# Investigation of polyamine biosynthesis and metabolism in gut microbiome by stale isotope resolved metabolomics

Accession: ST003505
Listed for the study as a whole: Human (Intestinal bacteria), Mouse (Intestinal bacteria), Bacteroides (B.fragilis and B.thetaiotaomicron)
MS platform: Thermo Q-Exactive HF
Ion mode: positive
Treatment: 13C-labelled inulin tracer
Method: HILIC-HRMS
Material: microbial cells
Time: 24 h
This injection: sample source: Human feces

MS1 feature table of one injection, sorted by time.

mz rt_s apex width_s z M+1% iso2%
136.021 840 1.5e6 3 - - -
60.045 840 5.4e5 4 - - -
243.145 840 3.9e5 17 - - -
70.066 840 2.6e5 6 - - -
136.021 842 1.3e6 2 - - -
104.071 842 7.0e5 3 - - -
73.065 844 2.2e6 2 - - -
171.149 844 2.1e6 412 - - -
116.071 844 1.9e6 7 - - -
136.021 844 1.7e6 5 - - -
139.112 844 9.4e5 109 - - -
60.045 844 8.8e5 2 - - -
371.101 844 8.6e5 2 1 31 17
153.127 844 6.6e5 43 1 10 -
115.087 844 6.5e5 8 - - -
145.122 844 4.7e5 68 - - -
216.134 844 4.3e5 27 - - -
160.172 844 2.9e5 32 - - -
133.584 844 2.6e5 4 - - -
80.050 844 2.7e6 9 - - -
101.060 844 7.1e5 4 1 5 -
86.097 844 4.8e5 7 - - -
73.065 845 1.3e6 2 - - -
60.045 846 5.6e5 2 - - -
104.071 848 5.9e5 2 - - -
74.061 849 2.5e6 4 - - -
136.021 849 1.4e6 2 - - -
86.097 849 4.7e5 4 - - -
133.584 849 4.3e5 5 - - -
74.061 853 2.9e6 5 - - -
74.097 853 2.4e6 3 - - -
80.050 853 2.1e6 3 - - -
60.045 853 7.5e5 8 - - -
86.097 853 7.4e5 9 - - -
101.060 853 6.4e5 17 - - -
88.076 853 5.3e5 24 - - -
136.021 853 2.0e6 4 - - -
104.071 853 8.7e5 4 - - -
133.584 853 6.8e5 3 - - -
266.161 854 1.5e6 19 1 13 -
